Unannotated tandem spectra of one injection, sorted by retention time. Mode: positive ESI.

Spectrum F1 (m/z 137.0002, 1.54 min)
Mass	INTENSITY (%)
107.0006	100
116.0053	83
97.9957	64
125.0101	21
134.9756	17
117.9997	15
117.0008	10
97.0260	9
110.9308	9
116.9642	9
116.9319	9
119.0203	8
135.0821	8
99.9891	7
134.9394	7

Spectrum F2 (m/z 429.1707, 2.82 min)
Mass	INTENSITY (%)
429.1746	100
135.0741	12
155.1057	11
427.1731	10
297.0980	10
173.1364	9
219.0771	8
290.0627	8
225.1490	8
288.1439	8
347.9958	8
397.8935	8
189.0942	8
299.0260	8
352.0957	8
139.1113	8
199.1120	8
213.0795	8
267.1219	8
381.0748	7
413.3578	7
211.0246	7

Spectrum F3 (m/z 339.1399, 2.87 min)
Mass	INTENSITY (%)
339.1424	100
337.1618	37
263.1262	29
337.1225	22
107.0506	20
337.1964	18
262.0456	14
278.1082	13
293.0986	13
235.1776	13
261.1460	13
277.1067	12
247.1002	11
195.1034	10
256.1062	10
254.0685	10
259.1699	10
294.0821	10
147.1138	9
300.2799	9
272.1739	9
251.1266	9

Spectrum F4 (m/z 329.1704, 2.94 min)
Mass	INTENSITY (%)
329.1729	100
293.1753	15
147.0422	15
327.1526	11
311.1849	9
249.1105	9
147.0787	8
274.1385	8
129.0566	8
252.1262	8
122.0554	8
291.0670	7
173.1301	7
227.0914	7
281.1093	7
327.0766	7
201.1291	6
247.0713	6
107.1236	6
133.0661	6
285.2204	6
222.0864	6

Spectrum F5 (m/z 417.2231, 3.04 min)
Mass	INTENSITY (%)
417.2222	100
415.2091	51
392.1847	15
191.0669	14
342.7467	12
277.1353	11
329.1005	11
243.0721	10
155.0855	10
181.0231	10
249.0710	10
272.9565	10
161.0997	9
237.0601	9
221.0758	9
251.1107	9
275.1575	9
121.8926	9
162.0580	9
205.1246	9
216.0882	9
222.2463	9

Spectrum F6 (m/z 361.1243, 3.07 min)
Mass	INTENSITY (%)
361.1246	100
213.1320	12
107.0520	12
207.1062	11
231.0582	11
287.0877	10
285.1786	10
217.1197	10
232.0713	10
201.1239	10
209.1381	9
359.1273	9
359.2293	9
169.0970	8
313.1736	7
166.8541	7
187.1129	7
288.0898	7
209.0777	7
249.1569	7
318.1841	7
197.1390	7

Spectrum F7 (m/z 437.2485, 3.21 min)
Mass	INTENSITY (%)
437.2481	100
435.2361	37
349.1571	22
246.1214	17
293.1344	12
263.1244	12
337.1627	11
350.1656	11
303.1524	9
417.2304	9
207.1096	8
420.2383	8
267.1284	7
347.1921	7
434.2181	7
351.1750	7
237.1124	7
389.1914	7
418.2354	6
194.0941	6
323.1451	6
217.1129	5

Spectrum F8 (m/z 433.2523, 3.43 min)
Mass	INTENSITY (%)
433.2536	100
431.2280	13
266.0755	9
349.1570	9
401.2317	8
105.0674	7
202.0578	6
321.1447	6
308.1601	6
389.1953	6
121.0993	6
249.1059	6
263.1164	5
355.1750	5
387.1714	5
240.0576	5
337.0010	5
166.9723	5
229.1295	5
351.1514	5
288.1709	5
327.1144	5

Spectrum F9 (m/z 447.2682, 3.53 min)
Mass	INTENSITY (%)
447.2705	100
445.2567	69
401.2233	10
161.0967	9
445.3329	8
275.1709	8
398.2239	7
153.0546	7
231.1192	7
386.7175	7
303.1631	7
445.0910	7
271.0397	7
111.1300	6
335.7014	6
364.1443	6
404.0869	6
139.0784	6
409.2812	6
259.0064	6
91.0530	6
313.1307	6

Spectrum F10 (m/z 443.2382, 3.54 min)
Mass	INTENSITY (%)
443.2316	100
369.2055	95
337.1946	88
393.6527	79
159.0900	75
320.1288	71
165.0924	70
336.6758	70
324.0760	69
350.0686	67
131.0505	65
194.0278	65
271.1282	65
326.6681	65
377.2379	64
427.2388	64
441.2122	64
167.0829	62
168.1161	62
283.1217	62
317.1268	62
110.9748	61

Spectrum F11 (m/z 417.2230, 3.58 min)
Mass	INTENSITY (%)
417.2243	100
415.2079	12
293.1369	4
371.1793	3
319.1931	3
132.0367	3
317.1801	3
125.0598	3
151.1112	3
381.1815	3
399.7180	3
241.0548	3
193.0781	3
225.0624	3
231.2282	3
283.0800	3
391.0785	3
260.9096	3
287.1650	3
355.6827	3
415.1606	3
176.1322	3

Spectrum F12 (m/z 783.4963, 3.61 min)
Mass	INTENSITY (%)
403.2448	100
404.2461	27
401.2278	13
373.2010	6
405.2564	5
407.2345	5
377.2347	4
435.2746	3
295.1633	3
381.2113	3
435.2330	3
102.9322	3
312.1353	3
317.1060	2
400.3116	2
180.1116	2
273.0975	2
559.1249	2
305.1421	2
640.2255	2
177.1694	2
244.0836	2

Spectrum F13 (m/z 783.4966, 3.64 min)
Mass	INTENSITY (%)
403.2451	100
404.2511	28
405.2541	11
401.2289	10
417.2151	4
402.2357	4
373.1935	3
564.6020	3
437.0326	3
403.1708	3
182.8760	3
355.1976	3
367.1360	2
443.2584	2
419.2448	2
450.2840	2
211.0335	2
253.7802	2
356.1035	2
445.2469	2
197.0761	2
265.1369	2

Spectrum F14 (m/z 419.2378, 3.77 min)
Mass	INTENSITY (%)
419.2396	100
417.2232	56
119.0836	12
403.2403	12
213.0885	10
146.8503	7
269.1475	7
355.1914	7
241.1211	6
221.1118	6
135.1169	6
315.0712	6
269.9369	6
179.0743	6
195.9603	6
354.6589	6
373.1325	6
396.2004	6
281.1529	5
283.8626	5
398.1480	5
404.2571	5

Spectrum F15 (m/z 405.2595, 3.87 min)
Mass	INTENSITY (%)
405.2628	100
403.2461	12
343.2193	1
402.2574	1
310.1762	1
271.0892	1
402.7204	1
389.2595	1
210.0978	1
291.1454	1

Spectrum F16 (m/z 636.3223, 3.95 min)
Mass	INTENSITY (%)
636.3251	100
267.1538	8
566.2780	8
448.1962	7
345.1470	6
265.0931	6
432.1783	6
525.3014	6
592.3027	6
404.2104	5
633.2597	5
226.9449	5
243.1582	5
353.1577	5
416.8784	5
430.2564	5
442.7430	5
634.3019	5
229.0365	5
263.0910	5
517.2704	5
345.2025	5

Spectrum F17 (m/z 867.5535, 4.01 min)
Mass	INTENSITY (%)
405.2621	100
485.2903	21
406.2639	20
403.2425	11
407.2646	10
695.3455	8
404.0358	7
407.3230	7
603.3935	7
296.1661	7
395.8007	7
481.2796	7
253.1182	7
132.0209	6
263.0943	6
240.0704	6
445.2599	6
448.9424	6
788.0113	6
485.2314	6
119.0878	6
482.2946	6

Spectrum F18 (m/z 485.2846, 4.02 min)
Mass	INTENSITY (%)
485.2851	100
275.0875	47
467.2733	20
483.2699	17
419.2397	13
234.1955	12
279.0639	10
263.0904	10
276.0948	10
403.2111	9
258.1071	8
91.0606	8
242.7231	8
336.1479	8
314.1352	8
314.1846	8
420.6613	8
184.1159	8
196.0905	8
430.2637	8
220.8955	8
457.3855	7

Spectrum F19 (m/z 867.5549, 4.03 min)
Mass	INTENSITY (%)
405.2608	100
406.2632	29
485.3018	21
486.2819	19
485.2696	15
403.2468	14
485.2347	13
407.2704	12
400.2551	11
493.0133	11
303.0036	10
440.2835	10
646.8284	10
369.2131	10
498.2330	9
576.0134	9
243.1357	9
275.0887	9
324.1261	9
471.1427	9
780.5293	9
488.2784	9

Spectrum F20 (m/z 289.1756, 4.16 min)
Mass	INTENSITY (%)
289.1765	100
227.1825	12
287.1748	8
287.1119	7
221.1053	7
201.0966	7
250.1382	7
163.0374	6
214.1147	6
258.1298	6
237.0569	6
150.0388	6
220.9320	6
123.1240	6
219.1151	6
169.1264	6
207.0904	6
198.1383	6
239.0098	6
167.0338	6
183.0424	6
245.1225	5

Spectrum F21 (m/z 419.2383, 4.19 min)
Mass	INTENSITY (%)
419.2382	100
417.2220	14
151.0376	13
133.0621	13
173.0184	13
173.1365	12
273.1703	12
327.9750	12
205.0534	12
178.0948	11
373.1870	11
381.2259	11
160.1204	11
417.2621	11
106.9814	11
276.9200	11
303.1480	10
375.1800	10
105.0326	10
377.2105	10
132.9965	10
335.8215	10

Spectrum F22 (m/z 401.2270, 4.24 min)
Mass	INTENSITY (%)
401.2261	100
399.2206	34
296.0864	31
286.1435	31
324.8859	30
274.1546	29
263.1759	28
379.1308	26
333.1604	25
121.0984	24
153.1756	24
251.1736	24
107.0802	24
163.1518	23
157.1024	23
181.0632	23
253.1046	23
202.9921	22
219.1711	22
279.1800	22
399.3035	22
176.9782	21

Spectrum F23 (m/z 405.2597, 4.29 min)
Mass	INTENSITY (%)
405.2613	100
403.2446	55
152.0202	5
137.0555	5
364.1404	5
301.1253	5
403.2902	5
149.0969	5
105.0694	5
281.1159	5
219.1566	5
354.2238	5
178.1294	5
253.1620	4
281.1693	4
380.0225	4
300.9665	4
155.1131	4
265.0699	4
282.8639	4
313.1272	4
314.6717	4

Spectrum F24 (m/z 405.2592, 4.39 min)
Mass	INTENSITY (%)
405.2576	100
403.2439	35
293.1144	10
353.1530	10
249.0804	9
149.0021	9
319.1571	9
117.0200	8
195.1187	8
357.2379	8
379.2155	8
383.1636	8
258.1421	8
345.2126	8
201.1221	7
311.1577	7
327.1752	7
355.8661	7
339.2148	7
364.8507	7
145.0227	7
295.1249	7

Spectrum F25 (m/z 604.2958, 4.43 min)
Mass	INTENSITY (%)
604.2993	100
452.2076	7
235.1299	3
274.1413	2
392.1925	2
515.2482	2
244.1327	2
321.1549	2
226.1383	2
180.1035	2
306.1051	2
372.1756	2
450.7773	2
278.1136	2
324.0541	2
347.2012	2
556.1060	2
596.6976	2
330.9626	2
373.1846	2
447.0074	2
539.2173	2

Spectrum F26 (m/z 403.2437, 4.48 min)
Mass	INTENSITY (%)
403.2441	100
401.2242	27
330.8896	11
311.8387	11
377.9949	11
145.1069	11
240.1062	10
320.1316	10
346.6557	10
369.1740	10
209.0740	10
309.1242	10
216.9987	10
357.1735	10
241.0880	9
310.9781	9
369.6981	9
175.1056	9
316.1944	9
321.2186	9
177.0468	9
255.1380	9

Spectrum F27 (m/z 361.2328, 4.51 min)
Mass	INTENSITY (%)
361.2322	100
359.2212	76
359.2745	12
317.2077	9
147.0768	9
151.1134	9
345.2425	8
318.3965	8
279.1135	7
159.1160	7
338.1231	6
243.0857	6
345.2864	6
313.1902	6
165.0914	6
197.0863	6
344.2184	6
253.0002	6
311.1365	6
315.1128	6
338.9068	6
188.1481	6

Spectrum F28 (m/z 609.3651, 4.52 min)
Mass	INTENSITY (%)
606.3104	100
607.3140	47
609.3678	19
355.1587	14
400.6967	7
443.3118	7
127.0372	7
520.3311	7
188.1454	6
414.8801	6
267.1215	6
463.1838	6
594.3223	6
135.0819	6
203.1368	6
214.8785	6
434.6797	6
214.0361	6
91.0529	6
433.1912	6
163.1060	6
206.1692	6

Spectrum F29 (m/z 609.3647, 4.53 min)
Mass	INTENSITY (%)
606.3146	100
607.3181	37
609.3633	17
356.1782	6
605.3006	6
341.1461	5
355.1590	5
177.1745	5
317.2084	5
596.1443	5
223.1882	5
507.2524	4
205.1534	4
363.2069	4
128.1052	4
368.1929	4
475.6728	4
415.1281	4
374.1879	4
397.2229	4
467.1295	4
480.4292	4

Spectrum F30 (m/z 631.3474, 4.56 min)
Mass	INTENSITY (%)
631.3512	100
435.1673	3
433.2109	2
341.2041	2
419.1780	2
476.1022	1
267.1370	1
213.0765	1
457.1556	1
533.1710	1
543.2974	1
365.2236	1
611.4318	1
542.2990	1
513.6689	1
179.1482	1
288.1944	1
290.9581	1
455.1789	1
598.0796	1
174.1355	1
595.5706	1

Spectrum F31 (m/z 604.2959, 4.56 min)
Mass	INTENSITY (%)
604.2979	100
492.3207	10
372.1732	9
355.1607	8
274.1376	7
215.0304	6
327.1754	6
518.2714	6
568.2866	6
166.0015	6
285.1144	6
487.2566	6
602.3143	6
452.2139	5
467.9382	5
155.1007	5
337.1484	5
373.1703	5
435.5021	5
205.0848	5
434.9623	5
530.7380	5

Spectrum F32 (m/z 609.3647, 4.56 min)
Mass	INTENSITY (%)
609.3677	100
606.3144	84
607.3174	43
205.1573	22
355.1597	15
424.2654	14
492.3210	13
365.2271	13
356.1743	12
174.0305	11
177.1558	10
149.0289	9
281.1792	9
438.1186	9
520.3171	9
123.1153	9
223.1732	9
479.1907	9
366.2221	9
459.5247	9
370.2655	9
126.0400	8

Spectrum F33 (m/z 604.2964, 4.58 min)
Mass	INTENSITY (%)
604.2941	100
515.2460	13
453.2023	9
452.2193	8
525.2433	8
561.2888	8
228.1092	7
199.9638	7
441.1995	7
484.2075	7
341.1900	7
355.1619	7
362.9753	7
365.7106	7
168.1419	6
402.2006	6
126.0432	6
241.0824	6
350.2120	6
556.3224	6
584.2973	6
319.1537	6

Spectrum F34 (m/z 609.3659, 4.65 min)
Mass	INTENSITY (%)
609.3694	100
606.3082	24
607.3166	15
365.2250	13
520.3206	7
205.1604	6
178.1667	4
493.3429	4
222.1887	4
200.1127	4
293.2238	4
383.2329	4
126.0344	3
132.0915	3
129.1141	3
183.0643	3
570.2957	3
508.8673	3
269.1066	3
392.7253	3
111.0839	3
171.1361	3

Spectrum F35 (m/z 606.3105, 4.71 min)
Mass	INTENSITY (%)
606.3143	100
604.2991	41
355.1657	26
510.3479	13
216.1382	11
492.3178	10
356.1670	8
170.0105	8
274.1418	8
357.1406	8
473.3055	8
287.1144	8
207.0277	7
270.1558	7
508.8090	7
333.0956	7
333.2062	7
205.1477	7
357.2384	7
375.8206	7
391.2477	7
604.3588	7

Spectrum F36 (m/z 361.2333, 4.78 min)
Mass	INTENSITY (%)
361.2355	100
359.2170	20
324.1599	6
320.1930	5
221.1115	4
304.1481	4
165.0914	4
327.1193	4
322.1190	4
306.6873	4
346.2481	4
354.1602	4
314.1176	3
324.6681	3
357.1903	3
247.1025	3
270.7023	3
335.9713	3
304.0613	3
331.1512	3
345.2314	3
331.0825	3

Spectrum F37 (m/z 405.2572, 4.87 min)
Mass	INTENSITY (%)
405.2569	100
403.2445	37
357.1709	23
291.1927	15
369.2129	11
153.0648	10
305.1379	9
205.9892	9
373.2279	9
370.1696	8
191.1055	8
243.0983	8
394.7232	8
325.2233	8
332.1949	8
175.1171	8
361.1913	8
143.0687	8
342.3452	8
253.1459	7
289.9505	7
347.6910	7

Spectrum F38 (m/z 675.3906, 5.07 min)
Mass	INTENSITY (%)
339.1637	100
357.1727	78
675.3929	47
375.1825	33
358.1792	28
340.1642	22
361.2346	22
657.3870	15
376.1841	14
658.3834	13
341.2101	12
224.8652	9
187.1040	8
479.2472	8
278.1801	7
343.1670	7
147.1155	7
189.0199	7
300.2071	7
115.0348	7
163.8747	7
240.0666	7

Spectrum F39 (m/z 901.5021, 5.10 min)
Mass	INTENSITY (%)
901.5071	100
750.4563	2
467.2931	2
555.2203	2
385.2515	2
384.0960	2
645.5692	2
490.2203	2
147.1208	2
732.4299	2
706.3886	1
759.4605	1
822.9971	1
470.1803	1
521.4531	1
612.2497	1
726.3972	1
818.4551	1
895.6795	1
465.1186	1
523.3364	1
722.3207	1

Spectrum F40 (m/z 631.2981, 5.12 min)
Mass	INTENSITY (%)
631.2993	100
573.3409	24
196.1326	21
595.3181	17
574.3419	13
168.1381	11
166.1249	10
559.3464	8
325.2124	8
575.3370	8
537.3693	8
597.3194	7
235.1410	6
596.3204	6
361.1909	6
202.0989	6
296.1869	5
270.0865	5
306.0687	5
148.0508	4
576.3345	3
194.1165	3

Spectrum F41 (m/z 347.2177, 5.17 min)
Mass	INTENSITY (%)
347.2174	100
306.1517	17
288.1588	10
345.1968	9
333.1346	8
265.1864	8
284.2076	7
325.1388	7
345.2410	7
315.1541	7
329.2522	7
345.2621	7
301.2252	7
328.7215	7
334.1459	6
283.2128	6
335.6611	5
297.1628	5
274.0493	5
340.9399	5
161.1042	5
299.9002	5

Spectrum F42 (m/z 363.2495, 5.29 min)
Mass	INTENSITY (%)
363.2503	100
361.2387	22
347.2593	14
317.9957	13
315.1588	12
106.8724	11
268.1215	11
217.1723	11
189.1242	11
171.1152	10
321.1339	10
361.1424	10
149.0265	10
151.1087	10
221.9736	10
201.1251	10
243.1605	10
329.2452	10
226.9574	9
248.1768	9
263.9014	9
329.1983	9

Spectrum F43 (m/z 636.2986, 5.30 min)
Mass	INTENSITY (%)
633.2986	100
634.2988	61
597.3180	29
636.3019	25
575.3420	22
197.1354	16
573.3448	14
632.3065	14
325.2128	12
574.3485	11
168.1369	10
595.3153	10
598.3383	10
235.1415	9
309.0673	9
559.3525	9
290.0510	8
166.1234	8
363.1798	8
632.3500	8
621.9647	7
296.1875	7

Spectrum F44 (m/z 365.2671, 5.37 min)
Mass	INTENSITY (%)
365.2662	100
363.2494	25
348.2604	16
347.2567	16
363.1965	10
179.1069	10
279.1932	6
220.9454	6
326.7287	6
329.2122	6
260.9090	6
346.1782	6
135.0772	6
135.1003	6
125.0707	6
225.0948	6
317.1652	6
345.2271	6
249.1674	6
256.1124	5
324.1534	5
254.9254	5

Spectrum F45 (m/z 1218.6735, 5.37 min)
Mass	INTENSITY (%)
620.3292	100
621.3331	47
622.3397	12
623.3369	6
1123.4451	3
619.0930	3
347.2158	2
453.1211	2
883.9634	2
569.1924	2
853.0180	2
624.3416	2
891.7383	2
511.3343	2
804.7460	2
839.5562	2
301.1628	2
567.1619	2
621.5283	2
1073.7009	2
273.2194	2
540.3314	2

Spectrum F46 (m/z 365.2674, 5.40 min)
Mass	INTENSITY (%)
365.2674	100
363.2473	25
363.2021	19
363.1792	14
347.2581	10
152.1184	9
263.1970	9
327.6581	9
304.1203	8
134.0938	8
129.0621	8
135.0982	8
174.1408	8
255.0561	7
313.1624	7
159.1197	7
324.6603	7
131.0846	7
327.2007	7
95.0870	7
172.0225	7
179.1083	7

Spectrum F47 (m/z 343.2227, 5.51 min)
Mass	INTENSITY (%)
343.2256	100
341.2074	38
325.2127	18
341.2628	5
324.1624	4
183.1178	4
326.2103	4
314.1772	4
277.1827	4
305.2072	4
323.2023	4
226.0245	4
301.2320	4
255.0017	3
267.2126	3
319.6692	3
324.2117	3
189.1048	3
178.9323	3
290.7949	3
247.1116	3
269.1128	3

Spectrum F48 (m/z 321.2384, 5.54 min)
Mass	INTENSITY (%)
321.2407	100
319.2229	24
303.2306	13
301.2162	10
283.2033	8
309.0612	6
157.1034	6
152.9120	6
300.1790	6
97.0669	6
289.0831	6
268.1436	5
309.6774	5
171.1258	5
241.2116	5
73.9518	5
240.0508	5
259.1211	5
319.1601	5
109.0601	5
195.1406	5
257.1499	5

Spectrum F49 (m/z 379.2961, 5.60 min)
Mass	INTENSITY (%)
377.2297	100
361.2860	24
239.1421	21
362.2962	12
229.1651	11
345.1863	11
284.1603	10
227.1535	10
291.1954	10
335.1321	10
234.1403	9
295.1725	9
335.1613	9
197.0499	9
249.1242	9
281.1487	9
267.2027	9
249.1524	9
201.1219	8
206.1090	8
209.1260	8
336.1093	8

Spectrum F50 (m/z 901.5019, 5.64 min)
Mass	INTENSITY (%)
901.5028	100
261.0307	9
730.8479	9
791.5811	9
897.5947	9
627.4396	8
247.1673	8
307.2092	8
603.2728	8
632.0497	8
635.2863	8
447.1451	8
544.3212	8
288.1968	7
374.8320	7
454.2946	7
479.2104	7
483.3415	7
705.3491	7
582.2642	7
612.3653	7
754.9881	7

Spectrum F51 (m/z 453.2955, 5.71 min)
Mass	INTENSITY (%)
453.3004	100
377.2285	80
378.2303	19
435.2847	13
451.2911	11
450.2858	11
432.2640	10
323.1234	9
197.1368	9
289.1818	9
402.2603	9
411.2206	9
396.2749	8
434.2111	8
213.1430	8
365.2767	8
199.1624	7
356.6777	7
406.8560	7
197.0893	7
373.2241	7
415.3183	7

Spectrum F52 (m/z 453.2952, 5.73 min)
Mass	INTENSITY (%)
453.2959	100
377.2317	17
450.2889	12
435.2891	12
191.0448	10
199.1201	9
423.2202	9
432.2787	9
158.0968	8
451.2946	8
274.8867	8
371.2755	8
431.2009	8
411.1749	8
249.1714	8
284.1437	8
388.2136	8
397.9842	8
422.1644	8
435.2275	8
410.2552	7
339.0277	7

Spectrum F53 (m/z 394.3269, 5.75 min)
Mass	INTENSITY (%)
394.3273	100
379.2931	23
377.2823	16
392.3128	11
317.2049	9
392.2184	8
359.2737	6
361.2941	6
375.2814	5
205.1729	5
171.1149	5
303.1868	5
109.0602	5
149.0918	5
318.6592	5
263.1449	4
334.1673	4
364.9033	4
290.1808	4
363.0089	4
319.1888	4
375.2143	4

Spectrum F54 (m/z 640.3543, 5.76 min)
Mass	INTENSITY (%)
640.3560	100
587.3572	16
637.3198	13
307.2202	12
179.1773	12
339.2016	12
215.0798	11
221.1259	11
317.2148	11
638.2895	11
568.3427	10
429.6853	10
308.9950	10
637.4263	10
235.1423	10
283.1279	10
387.2372	10
401.2386	10
324.1829	9
348.1882	9
523.0710	9
351.1246	9

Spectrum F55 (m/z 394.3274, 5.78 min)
Mass	INTENSITY (%)
394.3274	100
317.2079	10
379.2917	5
392.3066	4
378.2391	4
367.8409	4
216.8640	4
249.1556	4
184.0158	3
120.0842	3
189.1321	3
318.2047	3
197.1282	3
335.0958	3
390.9084	3
139.0312	3
303.1071	3
310.1822	3
355.2954	3
378.2856	3
225.1297	3
247.1459	3

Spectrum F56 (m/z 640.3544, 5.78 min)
Mass	INTENSITY (%)
640.3561	100
186.0880	22
343.2201	19
293.1440	16
164.1065	14
352.1864	12
370.2000	10
325.2103	8
442.2228	8
153.0450	7
317.2081	6
433.9453	6
233.0928	6
345.1273	6
311.1799	5
552.2964	5
568.3399	5
385.2076	5
400.1748	5
381.1906	5
324.2439	5
344.2247	5

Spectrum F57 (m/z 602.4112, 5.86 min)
Mass	INTENSITY (%)
602.4142	100
431.3217	35
419.2883	34
475.3112	20
420.2888	15
432.3303	11
235.1075	8
421.2958	8
101.0625	6
356.2239	6
266.1888	6
584.4069	6
231.2127	6
253.9794	5
420.9753	5
474.3379	5
147.1178	5
345.1570	5
239.1730	5
189.1678	5
197.0724	5
203.9830	5

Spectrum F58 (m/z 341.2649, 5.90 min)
Mass	INTENSITY (%)
341.2647	100
325.2108	10
339.1856	6
318.6613	3
339.2498	3
319.1578	2
297.9860	2
278.1360	2
168.0819	2
95.0478	2
319.8926	2
303.2289	2
225.1122	2
339.1295	2
110.1143	2
316.1657	2
51.0320	2
155.1002	2
235.1571	2
163.0954	1
183.1066	1
202.2465	1

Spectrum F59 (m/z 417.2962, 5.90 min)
Mass	INTENSITY (%)
417.2961	100
397.3047	28
131.0841	17
379.3007	16
357.1513	15
398.3120	13
399.2826	12
240.1769	12
243.0355	12
143.1444	10
219.1440	10
259.8774	10
358.0047	10
143.0838	9
157.0945	9
321.2191	9
154.9961	9
337.1860	9
369.3227	9
414.2935	9
415.2549	9
337.2095	9

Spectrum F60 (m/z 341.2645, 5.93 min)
Mass	INTENSITY (%)
341.2665	100
325.2130	5
339.2536	3
301.1489	2
308.1740	2
327.7260	2
277.1317	2
322.1542	2
339.0019	2
319.1532	2
228.8338	2
307.7682	2
131.8443	2
133.0607	2
121.0654	2
147.1153	2
239.1482	2
260.8929	2
308.6662	2
330.0722	2
263.1352	1
339.1892	1

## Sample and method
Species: Cyanobacteria
Instrument: maXis
Preparation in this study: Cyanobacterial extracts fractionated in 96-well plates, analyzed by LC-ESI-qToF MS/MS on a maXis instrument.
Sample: method: LC-ESI-qToF MS/MS, maXis
Dataset: Cyanobacteria
